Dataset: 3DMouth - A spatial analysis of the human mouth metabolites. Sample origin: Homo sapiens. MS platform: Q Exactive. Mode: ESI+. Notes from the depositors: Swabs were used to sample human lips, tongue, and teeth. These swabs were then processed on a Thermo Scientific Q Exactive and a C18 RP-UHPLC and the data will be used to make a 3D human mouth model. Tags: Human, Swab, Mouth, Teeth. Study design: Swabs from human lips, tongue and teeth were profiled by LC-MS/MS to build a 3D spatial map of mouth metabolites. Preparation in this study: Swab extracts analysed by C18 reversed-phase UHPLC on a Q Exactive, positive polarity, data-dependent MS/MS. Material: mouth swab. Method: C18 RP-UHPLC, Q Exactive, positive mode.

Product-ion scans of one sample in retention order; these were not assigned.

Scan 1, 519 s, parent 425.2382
103.0757 / 1000, 181.0710 / 260, 207.0865 / 142, 147.1016 / 130, 167.0555 / 86, 163.0603 / 57, 104.0790 / 44, 225.0430 / 44, 169.0372 / 36, 87.0445 / 32
147.0490 / 31, 195.0537 / 27, 251.1167 / 27, 89.0612 / 24, 208.0909 / 23, 182.0747 / 21

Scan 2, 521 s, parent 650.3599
103.0757 / 1000, 147.1014 / 260, 225.0426 / 184, 237.0788 / 119, 207.0864 / 72, 255.0895 / 60, 91.0577 / 52, 281.1051 / 50, 104.0789 / 46, 650.3598 / 43
147.0472 / 41, 251.1128 / 39, 226.0431 / 39, 181.0709 / 36, 89.0602 / 36, 115.0754 / 30, 191.0732 / 30, 159.1015 / 28, 249.0793 / 26, 238.0795 / 25
227.0216 / 25, 133.0858 / 25, 87.0446 / 21

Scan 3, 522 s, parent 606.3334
103.0757 / 1000, 147.1015 / 312, 225.0427 / 181, 237.0790 / 153, 207.0865 / 95, 255.0895 / 73, 181.0709 / 64, 281.1052 / 58, 104.0790 / 43, 226.0433 / 41
91.0578 / 41, 238.0798 / 38, 249.0792 / 28, 251.1123 / 26, 148.1049 / 26, 147.0473 / 25, 227.0217 / 25, 89.0602 / 25, 159.1016 / 23

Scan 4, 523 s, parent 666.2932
355.0694 / 1000, 309.2783 / 717, 91.0578 / 577, 103.0757 / 497, 285.0092 / 478, 356.0700 / 375, 373.0800 / 175, 310.2816 / 160, 147.1015 / 133, 357.0674 / 133
286.0096 / 125, 303.0197 / 99, 268.9777 / 76, 374.0804 / 73, 89.0602 / 66, 133.0680 / 49, 133.0858 / 48, 287.0082 / 38, 375.0782 / 29, 95.0858 / 23
92.0565 / 23, 83.0860 / 22, 93.0371 / 21, 95.0163 / 21, 269.9781 / 21, 107.0525 / 21, 304.0193 / 20, 447.3461 / 20

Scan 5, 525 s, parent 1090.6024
103.0757 / 1000, 147.1015 / 259, 299.0613 / 145, 147.0474 / 50, 89.0602 / 49, 104.0790 / 46, 237.0829 / 42, 167.0554 / 41, 225.0429 / 40, 181.0709 / 37
207.0864 / 37, 300.0624 / 34, 87.0445 / 29, 133.0860 / 29, 95.0164 / 29, 385.1168 / 29, 251.1133 / 28, 447.3473 / 22, 191.0763 / 22

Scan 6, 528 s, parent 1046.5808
103.0757 / 1000, 147.1015 / 257, 299.0614 / 127, 104.0789 / 44, 147.0471 / 43, 237.0790 / 42, 225.0426 / 40, 89.0601 / 38, 181.0709 / 36, 300.0618 / 32
167.0553 / 32, 95.0163 / 31, 207.0870 / 29, 87.0445 / 28, 385.1167 / 27, 133.0859 / 26, 251.1126 / 25, 191.0730 / 24, 255.0894 / 22, 91.0578 / 20

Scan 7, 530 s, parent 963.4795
963.4793 / 1000, 103.0756 / 339, 147.1014 / 78, 89.0602 / 36, 104.0791 / 22, 95.0164 / 22, 133.0859 / 19, 147.0469 / 19, 225.0424 / 15, 87.0445 / 13
91.0578 / 13, 299.0600 / 11, 285.0099 / 9, 344.9784 / 9, 117.0912 / 8, 447.3481 / 8, 145.0677 / 7, 191.0731 / 7, 167.0550 / 7

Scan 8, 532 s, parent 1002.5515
103.0756 / 1000, 147.1014 / 249, 299.0612 / 124, 104.0789 / 54, 147.0471 / 45, 89.0601 / 43, 225.0423 / 39, 237.0788 / 36, 181.0710 / 35, 300.0613 / 34
167.0552 / 34, 207.0864 / 33, 133.0860 / 30, 385.1166 / 27, 87.0445 / 26, 95.0163 / 26, 115.0756 / 21

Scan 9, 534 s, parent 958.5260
103.0757 / 1000, 147.1014 / 270, 299.0613 / 105, 237.0790 / 52, 207.0865 / 46, 104.0789 / 46, 181.0709 / 43, 147.0472 / 38, 225.0425 / 37, 251.1129 / 32
89.0601 / 28, 300.0618 / 28, 167.0554 / 27, 255.0897 / 27, 95.0163 / 23

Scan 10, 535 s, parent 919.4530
919.4536 / 1000, 103.0757 / 465, 147.1014 / 107, 89.0601 / 46, 147.0473 / 35, 95.0163 / 31, 104.0790 / 28, 225.0425 / 26, 133.0858 / 25, 87.0445 / 21
91.0579 / 18, 285.0087 / 17, 299.0631 / 16, 117.0913 / 14, 359.0287 / 13, 191.0738 / 12, 447.3459 / 11, 195.0505 / 10, 167.0556 / 9

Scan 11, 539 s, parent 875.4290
875.4280 / 1000, 103.0757 / 919, 147.1014 / 218, 89.0601 / 105, 147.0471 / 65, 95.0163 / 61, 133.0860 / 56, 104.0790 / 54, 87.0445 / 43, 225.0429 / 38
285.0096 / 36, 91.0578 / 33, 299.0618 / 26, 117.0912 / 26, 145.0680 / 24, 359.0276 / 23, 447.3453 / 22, 195.0496 / 21, 148.1048 / 20, 227.0223 / 19
177.1124 / 19, 191.0734 / 19

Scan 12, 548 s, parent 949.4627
949.4650 / 1000, 103.0757 / 425, 147.1014 / 95, 89.0602 / 56, 133.0860 / 31, 95.0163 / 27, 104.0790 / 25, 147.0471 / 25, 91.0580 / 19, 87.0445 / 17
225.0420 / 14, 299.0625 / 13, 667.3848 / 12, 117.0913 / 12, 359.0288 / 10, 191.0733 / 10, 447.3482 / 10, 167.0552 / 9, 177.1124 / 9, 285.0099 / 9

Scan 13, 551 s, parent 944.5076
103.0757 / 1000, 147.1015 / 235, 299.0613 / 167, 167.0554 / 136, 89.0602 / 121, 147.0471 / 80, 133.0860 / 67, 104.0791 / 63, 95.0173 / 54, 300.0630 / 51
87.0446 / 48, 225.0428 / 45, 91.0579 / 44, 117.0912 / 38, 149.0448 / 35, 944.5007 / 34, 115.0759 / 26, 159.1017 / 26, 447.3461 / 25, 191.0735 / 25
369.1219 / 23

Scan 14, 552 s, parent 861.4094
861.4130 / 1000, 103.0757 / 270, 147.1015 / 65, 89.0602 / 36, 147.0472 / 21, 579.3340 / 21, 104.0789 / 20, 95.0163 / 19, 133.0860 / 17, 87.0446 / 13
225.0427 / 12, 91.0579 / 11, 191.0731 / 10, 145.0679 / 7, 299.0600 / 7, 359.0290 / 7, 117.0912 / 6, 167.0557 / 6, 177.1123 / 6, 301.0611 / 6
580.3397 / 6, 115.0756 / 6, 148.1053 / 6, 219.0780 / 6

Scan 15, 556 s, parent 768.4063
103.0757 / 1000, 147.1015 / 255, 299.0613 / 130, 167.0553 / 123, 147.0471 / 84, 237.0789 / 58, 225.0426 / 53, 104.0790 / 52, 89.0602 / 41, 311.0974 / 39
768.4041 / 38, 207.0866 / 37, 300.0622 / 37, 191.0731 / 36, 149.0446 / 33, 159.1015 / 29, 251.1124 / 27, 115.0756 / 27, 95.0163 / 26, 87.0445 / 26
181.0710 / 25, 133.0859 / 25, 91.0578 / 23, 195.0502 / 23, 255.0897 / 22

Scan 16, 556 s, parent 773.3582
773.3600 / 1000, 103.0757 / 302, 147.1014 / 70, 89.0602 / 31, 491.2816 / 29, 147.0470 / 28, 95.0163 / 24, 104.0790 / 19, 133.0859 / 18, 87.0445 / 14
91.0578 / 13, 225.0427 / 13, 299.0613 / 12, 145.0679 / 11, 167.0553 / 10, 191.0732 / 10, 189.0938 / 8, 285.0089 / 7, 227.0212 / 7, 165.0582 / 7
195.0497 / 7, 359.0287 / 7, 117.0911 / 7, 492.2861 / 7, 148.1046 / 6, 177.1121 / 6

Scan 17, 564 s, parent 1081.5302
1081.5248 / 1000, 103.0757 / 423, 147.1015 / 100, 89.0602 / 38, 95.0163 / 27, 147.0472 / 26, 104.0789 / 23, 299.0614 / 18, 133.0862 / 16, 225.0429 / 15
148.1045 / 15, 117.0913 / 14, 87.0445 / 13, 91.0579 / 12, 447.3481 / 12, 191.0738 / 11, 167.0557 / 10, 227.0225 / 9

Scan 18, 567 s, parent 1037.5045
1037.4987 / 1000, 103.0757 / 568, 147.1014 / 129, 89.0603 / 53, 147.0469 / 37, 104.0789 / 36, 133.0858 / 32, 95.0164 / 27, 87.0447 / 23, 91.0578 / 22
225.0425 / 21, 117.0915 / 16, 299.0616 / 16, 148.1049 / 14, 167.0557 / 13, 115.0756 / 12, 191.0738 / 12

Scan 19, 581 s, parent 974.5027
103.0757 / 1000, 147.1015 / 263, 239.0948 / 148, 89.0602 / 92, 299.0614 / 91, 147.0472 / 89, 167.0553 / 75, 133.0860 / 59, 91.0578 / 56, 87.0446 / 46
104.0791 / 45, 974.5013 / 45, 95.0163 / 44, 191.0734 / 41, 115.0756 / 36, 225.0464 / 35, 117.0913 / 31, 285.0091 / 29, 159.1018 / 29, 195.0504 / 28
240.0956 / 27, 355.0698 / 27, 237.0825 / 25, 300.0621 / 22, 447.3456 / 22, 149.0448 / 22, 165.0579 / 20

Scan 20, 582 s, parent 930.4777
103.0757 / 1000, 147.1014 / 244, 239.0948 / 154, 299.0613 / 102, 147.0471 / 85, 89.0602 / 81, 167.0552 / 79, 91.0578 / 60, 95.0163 / 44, 225.0425 / 44
133.0859 / 43, 930.4731 / 43, 104.0790 / 43, 87.0445 / 39, 191.0733 / 39, 117.0912 / 37, 115.0756 / 34, 285.0095 / 31, 237.0829 / 30, 240.0958 / 28
159.1015 / 27, 300.0672 / 25, 221.0876 / 25, 195.0531 / 24, 355.0698 / 24, 447.3471 / 24, 311.0969 / 23, 165.0581 / 21

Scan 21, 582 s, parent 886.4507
103.0757 / 1000, 147.1015 / 241, 239.0947 / 141, 299.0612 / 87, 147.0471 / 87, 167.0553 / 74, 89.0602 / 68, 91.0578 / 63, 95.0163 / 49, 104.0790 / 44
225.0426 / 43, 191.0733 / 41, 886.4515 / 40, 237.0789 / 39, 133.0875 / 39, 87.0454 / 35, 115.0756 / 34, 240.0950 / 30, 300.0623 / 29, 195.0504 / 29
117.0911 / 28, 285.0089 / 28, 355.0695 / 25, 159.1012 / 25, 207.0867 / 24, 221.0878 / 23, 447.3462 / 22, 235.0992 / 21

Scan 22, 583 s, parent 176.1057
135.0791 / 1000, 176.1057 / 650, 134.0713 / 506, 82.0531 / 326, 95.0608 / 199, 94.0530 / 125, 136.0853 / 98, 108.0684 / 83, 153.0895 / 81, 161.0820 / 79
93.0452 / 75, 120.0558 / 61, 122.0715 / 53, 136.0739 / 42, 83.0609 / 40, 137.0820 / 39, 149.0821 / 36, 109.0399 / 31, 148.0867 / 30, 110.0716 / 29
97.0766 / 28, 96.0691 / 27, 107.0606 / 26, 81.0453 / 25, 109.0767 / 25, 86.0241 / 23, 137.0945 / 22, 150.1025 / 22

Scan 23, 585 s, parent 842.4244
103.0757 / 1000, 147.1014 / 259, 239.0947 / 119, 299.0611 / 89, 147.0470 / 85, 167.0552 / 61, 89.0602 / 57, 91.0578 / 50, 104.0802 / 49, 237.0789 / 48
225.0423 / 41, 87.0445 / 37, 115.0756 / 36, 95.0163 / 34, 842.4228 / 32, 195.0503 / 32, 191.0761 / 31, 311.0969 / 29, 181.0710 / 29, 133.0859 / 28
240.0954 / 28, 159.1016 / 28, 207.0868 / 25, 117.0912 / 21, 251.1124 / 21, 300.0617 / 21, 255.0892 / 20

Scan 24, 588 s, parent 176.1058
135.0791 / 1000, 176.1057 / 675, 134.0713 / 547, 82.0531 / 371, 95.0608 / 251, 136.0858 / 122, 94.0530 / 119, 93.0452 / 99, 161.0819 / 94, 120.0558 / 81
153.0895 / 81, 108.0684 / 79, 122.0714 / 73, 83.0609 / 54, 136.0742 / 53, 97.0765 / 45, 148.0865 / 42, 149.0823 / 42, 137.0821 / 41, 109.0766 / 40
110.0716 / 39, 81.0453 / 37, 107.0606 / 36, 109.0399 / 34, 108.0563 / 32, 86.0243 / 29, 96.0690 / 28, 150.1024 / 26

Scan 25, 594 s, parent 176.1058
135.0792 / 1000, 176.1058 / 700, 134.0713 / 551, 82.0531 / 361, 95.0608 / 254, 94.0531 / 133, 136.0859 / 116, 161.0821 / 99, 93.0452 / 97, 108.0686 / 87
153.0897 / 82, 120.0558 / 74, 122.0714 / 59, 136.0743 / 53, 83.0610 / 51, 137.0821 / 45, 110.0717 / 43, 149.0823 / 43, 148.0868 / 41, 97.0765 / 39
109.0399 / 36, 107.0608 / 33, 109.0768 / 30, 86.0242 / 29, 81.0453 / 28, 108.0567 / 28, 96.0690 / 27, 150.1027 / 25

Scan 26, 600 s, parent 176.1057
135.0791 / 1000, 176.1057 / 605, 134.0712 / 545, 82.0531 / 331, 95.0608 / 227, 94.0530 / 125, 136.0858 / 121, 93.0451 / 94, 161.0820 / 90, 108.0685 / 79
153.0894 / 74, 120.0557 / 66, 122.0714 / 65, 136.0742 / 53, 97.0764 / 49, 83.0609 / 44, 149.0822 / 43, 137.0821 / 39, 148.0865 / 38, 81.0452 / 38
110.0716 / 37, 109.0398 / 36, 107.0606 / 35, 109.0767 / 32, 96.0690 / 29, 108.0565 / 29, 86.0242 / 25, 150.1025 / 25

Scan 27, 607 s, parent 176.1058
135.0791 / 1000, 176.1057 / 694, 134.0713 / 507, 82.0531 / 349, 95.0608 / 210, 94.0530 / 116, 136.0855 / 109, 153.0895 / 80, 93.0452 / 80, 108.0686 / 79
161.0819 / 78, 120.0558 / 64, 122.0715 / 53, 136.0741 / 43, 83.0609 / 39, 110.0716 / 37, 97.0765 / 35, 109.0399 / 35, 137.0821 / 34, 149.0822 / 34
109.0767 / 32, 148.0868 / 31, 96.0690 / 28, 81.0452 / 27, 86.0241 / 26, 107.0606 / 25, 108.0566 / 25, 137.0947 / 25

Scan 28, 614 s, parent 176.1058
135.0791 / 1000, 176.1057 / 659, 134.0713 / 503, 82.0531 / 307, 95.0608 / 201, 94.0530 / 113, 136.0856 / 111, 153.0895 / 91, 93.0451 / 78, 161.0820 / 74
108.0685 / 72, 120.0557 / 53, 122.0714 / 53, 136.0741 / 43, 149.0823 / 40, 83.0610 / 39, 97.0763 / 35, 110.0715 / 35, 137.0821 / 33, 107.0607 / 31
109.0398 / 30, 148.0868 / 28, 109.0767 / 28, 96.0691 / 28, 108.0564 / 27, 81.0453 / 26, 86.0241 / 25, 137.0946 / 21

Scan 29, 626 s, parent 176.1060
135.0791 / 1000, 176.1057 / 647, 134.0713 / 572, 82.0531 / 332, 95.0608 / 219, 136.0856 / 125, 94.0530 / 122, 93.0451 / 91, 161.0820 / 90, 108.0686 / 82
153.0895 / 79, 120.0558 / 67, 122.0714 / 60, 136.0742 / 58, 137.0821 / 49, 83.0609 / 45, 149.0822 / 44, 110.0717 / 44, 97.0766 / 42, 109.0766 / 41
109.0399 / 38, 148.0867 / 32, 107.0607 / 31, 81.0453 / 31, 96.0690 / 30, 86.0242 / 30, 137.0945 / 29, 150.1025 / 29

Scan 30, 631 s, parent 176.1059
135.0791 / 1000, 176.1057 / 690, 134.0713 / 531, 82.0531 / 349, 95.0608 / 251, 136.0862 / 148, 94.0530 / 107, 93.0451 / 95, 161.0820 / 83, 153.0895 / 80
108.0684 / 78, 120.0557 / 77, 136.0743 / 75, 122.0715 / 64, 83.0610 / 51, 137.0822 / 50, 149.0823 / 46, 109.0766 / 45, 97.0765 / 45, 110.0715 / 44
148.0867 / 42, 107.0607 / 35, 108.0563 / 32, 96.0689 / 31, 81.0452 / 31, 109.0400 / 31, 86.0242 / 30, 137.0946 / 29

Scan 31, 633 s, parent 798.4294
103.0757 / 1000, 147.1016 / 180, 89.0602 / 104, 95.0164 / 74, 147.0492 / 68, 91.0579 / 62, 133.0860 / 59, 225.0433 / 54, 299.0621 / 49, 104.0802 / 48
167.0557 / 33, 87.0447 / 32, 447.3575 / 28, 145.0700 / 27, 227.0253 / 27, 177.1147 / 27, 359.0352 / 25, 495.2862 / 23, 117.0928 / 20

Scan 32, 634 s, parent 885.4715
103.0757 / 1000, 147.1015 / 188, 89.0602 / 101, 133.0860 / 67, 147.0471 / 60, 95.0164 / 60, 104.0791 / 58, 225.0427 / 53, 91.0578 / 48, 299.0616 / 43
87.0446 / 40, 167.0554 / 36, 117.0926 / 25, 359.0287 / 25, 447.3475 / 24, 227.0258 / 22, 145.0699 / 22

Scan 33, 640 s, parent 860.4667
103.0757 / 1000, 147.1035 / 171, 89.0603 / 126, 133.0877 / 77, 95.0164 / 68, 147.0493 / 68, 225.0463 / 53, 104.0802 / 44, 87.0455 / 44, 91.0589 / 38
148.1065 / 32, 299.0633 / 25, 447.3480 / 25

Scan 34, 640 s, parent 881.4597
103.0757 / 1000, 147.1015 / 204, 89.0602 / 103, 95.0164 / 77, 147.0472 / 76, 225.0430 / 68, 104.0790 / 60, 133.0862 / 54, 91.0579 / 49, 87.0445 / 43
299.0612 / 41, 167.0577 / 37, 195.0533 / 33, 359.0351 / 30, 447.3553 / 29, 117.0924 / 28, 237.0831 / 27, 155.0721 / 25, 227.0248 / 24, 191.0761 / 23
145.0697 / 23, 189.0970 / 22

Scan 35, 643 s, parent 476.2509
200.2373 / 1000, 155.0703 / 930, 433.2062 / 817, 173.0834 / 275, 201.2438 / 183, 434.2178 / 172, 217.1095 / 163, 156.0750 / 71, 389.1842 / 66, 90.9780 / 63
116.1449 / 48, 201.2260 / 42, 85.0770 / 40, 273.7285 / 40, 278.2079 / 36, 83.0509 / 35

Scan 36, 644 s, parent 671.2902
671.2872 / 1000, 103.0769 / 108, 283.2648 / 27, 90.9776 / 18, 89.0610 / 18, 301.2141 / 15, 147.1021 / 11, 233.1908 / 10, 133.0873 / 10, 78.0190 / 9
95.0173 / 9

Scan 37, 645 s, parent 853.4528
103.0757 / 1000, 147.1035 / 191, 89.0611 / 101, 95.0164 / 74, 104.0791 / 71, 133.0877 / 61, 147.0476 / 59, 299.0665 / 49, 91.0587 / 47, 225.0463 / 46
117.0925 / 40

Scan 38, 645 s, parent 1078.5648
103.0757 / 1000, 147.1016 / 159, 89.0603 / 130, 95.0174 / 63, 147.0486 / 56, 104.0801 / 54, 299.0659 / 47, 225.0446 / 37, 91.0588 / 29, 133.0872 / 26
407.2305 / 24, 1078.5616 / 23, 87.0452 / 22

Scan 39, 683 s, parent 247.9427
224.9271 / 1000, 226.8971 / 358, 210.9245 / 277, 84.9611 / 276, 192.9109 / 276, 226.9268 / 224, 208.8829 / 143, 227.8942 / 133, 220.9091 / 125, 238.9156 / 120
102.9709 / 112, 225.8894 / 97, 237.9119 / 87, 120.9824 / 68, 196.9354 / 66, 226.9569 / 59, 224.9070 / 58, 242.9402 / 49, 174.9018 / 36, 129.0557 / 34
114.0925 / 32, 124.0878 / 32, 180.8902 / 32, 111.0449 / 25, 206.9178 / 23, 182.9286 / 23, 244.9395 / 23, 203.9414 / 21

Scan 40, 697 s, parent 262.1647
155.0724 / 1000, 173.0831 / 484, 149.0252 / 388, 156.0759 / 266, 253.8862 / 253, 84.9611 / 244, 111.0455 / 130, 215.9036 / 119, 197.8921 / 84, 83.0504 / 80
150.0289 / 76, 256.8895 / 74, 129.0564 / 70, 127.0771 / 68, 162.8170 / 68, 155.9761 / 65, 120.9823 / 62, 92.9119 / 51

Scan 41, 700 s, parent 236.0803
213.9225 / 1000, 203.9383 / 321, 201.9257 / 314, 236.0803 / 203, 183.9119 / 197, 155.0700 / 192, 219.9366 / 167, 231.9368 / 162, 173.0831 / 150, 218.1109 / 87
111.0453 / 78, 214.9260 / 75, 217.1099 / 72, 185.9303 / 69, 101.0611 / 61, 193.0997 / 59, 163.0298 / 58, 214.0883 / 55, 174.0865 / 54, 219.0506 / 53
156.0754 / 51, 90.9781 / 48, 129.0557 / 40, 219.1158 / 29, 181.0400 / 26, 89.0608 / 24, 83.0503 / 22, 198.9263 / 21

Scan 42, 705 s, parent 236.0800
213.9225 / 1000, 201.9257 / 283, 203.9385 / 277, 155.0724 / 196, 231.9328 / 177, 183.9121 / 172, 219.9329 / 162, 173.0833 / 113, 214.9266 / 101, 218.1103 / 90
193.0974 / 88, 111.0457 / 82, 185.9305 / 70, 129.0562 / 65, 217.1104 / 62, 174.0863 / 59, 219.0508 / 56, 156.0760 / 52, 163.0300 / 51, 179.1078 / 30
214.0876 / 27, 84.9608 / 27, 101.0610 / 27, 90.9778 / 26, 83.0502 / 21, 219.1153 / 20

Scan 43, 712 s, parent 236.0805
213.9224 / 1000, 201.9257 / 306, 203.9383 / 260, 155.0701 / 238, 236.0806 / 218, 219.9332 / 201, 231.9330 / 196, 183.9120 / 186, 173.0833 / 132, 218.1140 / 108
111.0457 / 86, 163.0303 / 74, 214.9259 / 65, 217.1096 / 61, 156.0753 / 59, 193.0997 / 59, 90.9780 / 59, 101.0610 / 57, 185.9294 / 53, 174.0865 / 53
129.0558 / 43, 219.0498 / 29, 177.0562 / 29, 219.1155 / 28, 214.0874 / 27, 112.0485 / 22, 83.0502 / 21

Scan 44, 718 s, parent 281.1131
219.0765 / 1000, 237.0907 / 380, 107.0718 / 294, 89.0611 / 264, 193.1000 / 254, 220.0825 / 187, 231.9030 / 155, 259.8986 / 138, 241.8867 / 111, 175.0519 / 108
236.8824 / 69, 147.0564 / 63, 89.0559 / 60, 226.8980 / 56, 150.0280 / 56, 208.8855 / 44, 121.0773 / 39, 84.9610 / 38, 247.9263 / 37, 149.0723 / 37
224.8840 / 31, 118.1206 / 29, 102.9709 / 29
